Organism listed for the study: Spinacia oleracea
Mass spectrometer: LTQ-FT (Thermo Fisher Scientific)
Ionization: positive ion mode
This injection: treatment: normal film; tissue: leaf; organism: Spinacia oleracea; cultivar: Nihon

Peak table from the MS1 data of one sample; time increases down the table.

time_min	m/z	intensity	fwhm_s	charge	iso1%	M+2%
27.41	551.353	1.4e4	25	2	53	-
27.41	308.001	1.2e4	20	-	-	-
27.41	939.489	8.8e3	11	-	-	-
27.44	679.370	1.9e4	7	1	40	-
27.44	921.424	1.3e4	25	-	-	-
27.44	934.925	1.0e4	12	-	-	-
27.44	612.209	9.9e3	23	-	-	-
27.44	368.579	9.3e3	59	-	-	-
27.44	1087.242	7.8e3	13	-	-	-
27.47	1252.601	2.6e4	7	-	-	-
27.47	552.871	1.9e4	14	-	-	-
27.47	1103.531	1.4e4	11	1	91	-
27.47	502.612	1.3e4	12	-	-	-
27.47	825.430	1.3e4	11	-	-	-
27.47	394.913	1.2e4	10	-	-	-
27.47	957.473	9.6e3	9	-	-	-
27.47	1305.090	8.4e3	12	-	-	-
27.47	304.640	7.9e3	48	2	42	-
27.47	368.586	7.8e3	28	-	-	-
27.50	933.212	2.1e4	12	-	-	-
27.50	1087.411	2.0e4	16	1	84	-
27.50	932.067	1.5e4	17	-	-	-
27.53	236.184	2.7e4	24	-	-	-
27.53	825.392	1.7e4	10	1	53	-
27.53	309.998	1.1e4	28	-	-	-
27.53	812.422	1.0e4	14	-	-	-
27.53	266.233	8.1e3	12	-	-	-
27.55	260.546	2.6e4	5	-	-	-
27.55	614.318	1.6e4	17	-	-	-
27.55	691.106	1.6e4	14	-	-	-
27.55	308.001	1.3e4	22	-	-	-
27.55	816.060	1.1e4	14	-	-	-
27.55	460.745	9.3e3	10	-	-	-
27.55	987.446	8.0e3	12	-	-	-
27.58	173.700	2.8e4	8	3	41	-
27.58	394.922	1.1e4	15	-	-	-
27.58	425.299	1.0e4	10	-	-	-
27.61	932.353	3.0e4	8	-	-	-
27.61	1070.460	1.5e4	13	2	103	-
27.61	789.834	1.3e4	12	-	-	-
